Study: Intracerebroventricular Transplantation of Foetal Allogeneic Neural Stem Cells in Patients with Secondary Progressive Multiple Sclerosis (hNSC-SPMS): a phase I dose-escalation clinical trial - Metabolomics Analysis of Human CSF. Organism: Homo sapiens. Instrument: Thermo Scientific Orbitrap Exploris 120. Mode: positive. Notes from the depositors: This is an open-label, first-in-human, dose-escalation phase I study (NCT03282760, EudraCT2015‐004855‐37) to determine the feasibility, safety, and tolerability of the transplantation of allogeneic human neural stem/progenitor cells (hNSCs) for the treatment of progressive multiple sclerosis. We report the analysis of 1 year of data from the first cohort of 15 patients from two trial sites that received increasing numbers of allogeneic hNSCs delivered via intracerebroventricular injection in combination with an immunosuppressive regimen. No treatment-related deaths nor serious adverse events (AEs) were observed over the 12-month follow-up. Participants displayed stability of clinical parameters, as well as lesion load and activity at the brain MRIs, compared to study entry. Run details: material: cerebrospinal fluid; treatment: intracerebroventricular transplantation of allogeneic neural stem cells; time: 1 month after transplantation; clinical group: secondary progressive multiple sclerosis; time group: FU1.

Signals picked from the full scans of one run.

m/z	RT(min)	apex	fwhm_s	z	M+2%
368.155	0.61	7.6e4	2	-	-
476.322	0.61	7.5e4	3	-	-
104.053	0.61	7.1e4	2	-	-
149.597	0.61	6.9e4	2	-	-
114.559	0.61	6.9e4	2	-	-
399.259	0.61	6.7e4	2	-	-
256.940	0.61	6.7e4	2	-	-
90.055	0.61	6.7e4	1	-	-
288.023	0.61	6.0e4	2	-	-
143.050	0.61	5.7e4	1	-	-
87.081	0.62	2.5e5	2	-	-
140.526	0.62	2.1e5	2	-	-
114.972	0.62	1.7e5	2	-	-
108.073	0.62	1.1e5	1	-	-
86.993	0.62	1.0e5	2	-	-
140.056	0.62	7.7e4	2	-	-
68.982	0.62	6.2e4	2	-	-
130.086	0.62	3.5e5	2	-	-
129.023	0.62	2.6e5	1	-	-
133.097	0.62	2.2e5	2	-	-
325.089	0.62	1.7e5	1	-	-
116.071	0.62	1.2e5	2	-	-
355.980	0.62	7.7e4	2	-	-
472.910	0.62	3.4e5	1	-	-
406.920	0.62	1.3e5	1	-	-
291.976	0.63	4.3e5	1	-	-
250.950	0.63	3.0e5	1	-	-
404.923	0.63	3.0e5	1	-	-
540.898	0.63	2.5e5	1	-	-
358.930	0.63	1.8e5	1	-	-
293.974	0.63	1.2e5	1	-	-
522.900	0.63	7.2e5	2	1	27
658.875	0.63	7.1e5	2	1	23
140.068	0.63	6.1e5	3	-	-
646.875	0.63	2.6e5	1	2	-
177.996	0.63	2.3e5	2	-	-
727.864	0.63	2.2e5	1	1	-
681.370	0.63	1.7e5	2	-	-
795.851	0.63	1.7e5	2	-	-
426.917	0.63	1.7e5	2	-	-
863.838	0.63	1.7e5	1	1	-
304.894	0.63	1.4e5	2	-	-
156.042	0.63	1.1e5	2	-	-
562.893	0.63	1.0e5	1	-	-
372.882	0.63	9.9e4	1	-	-
494.905	0.63	9.4e4	1	-	-
373.044	0.63	8.7e4	1	-	-
782.850	0.64	5.1e5	2	2	-
714.863	0.64	4.8e5	2	2	-
205.958	0.64	4.6e5	2	-	-
749.358	0.64	3.8e5	2	-	-
817.345	0.64	3.1e5	1	1	-
918.825	0.64	3.0e5	1	2	-
298.187	0.64	2.1e5	2	-	-
756.844	0.64	1.4e5	1	-	-
538.877	0.64	7.9e4	1	-	-
862.336	0.64	6.4e5	2	2	-
760.355	0.64	6.2e5	2	2	-
156.077	0.64	5.4e5	3	-	-
658.374	0.64	5.2e5	2	-	-
850.838	0.64	4.2e5	2	2	-
589.885	0.64	3.1e5	2	-	-
885.333	0.64	3.0e5	1	2	-
259.064	0.64	1.5e5	2	-	-
209.078	0.64	1.5e5	3	-	-
288.918	0.64	1.4e5	1	-	-
575.106	0.64	1.4e5	3	-	-
931.325	0.64	1.3e5	1	2	-
193.131	0.64	1.3e5	3	-	-
790.839	0.64	1.2e5	1	-	-
122.058	0.64	1.2e5	3	-	-
185.115	0.64	1.1e5	2	-	-
292.198	0.64	1.0e5	1	-	-
293.151	0.64	8.9e4	1	-	-
412.094	0.64	8.2e4	1	-	-
726.362	0.65	7.3e5	2	2	-
642.863	0.65	6.7e5	1	-	-
880.819	0.65	6.3e5	1	-	-
828.343	0.65	6.1e5	2	2	-
288.922	0.65	5.1e5	2	-	-
767.841	0.65	5.0e5	1	-	-
896.330	0.65	4.8e5	1	2	-
733.848	0.65	4.3e5	2	-	-
835.829	0.65	4.1e5	1	-	-
220.935	0.65	3.5e5	2	-	-
964.318	0.65	3.4e5	2	2	-
424.896	0.65	3.4e5	1	-	-
801.835	0.65	3.3e5	2	-	-
869.822	0.65	3.2e5	1	-	-
665.861	0.65	3.1e5	1	-	-
937.810	0.65	3.0e5	1	-	-
903.816	0.65	2.8e5	1	-	-
624.380	0.65	2.5e5	1	-	-
356.910	0.65	2.4e5	1	-	-
628.859	0.65	2.4e5	1	-	-
764.833	0.65	2.2e5	1	-	-
631.868	0.65	2.2e5	1	-	-
696.846	0.65	2.1e5	1	-	-
650.933	0.65	1.9e5	1	-	-
166.047	0.65	1.8e5	3	-	-
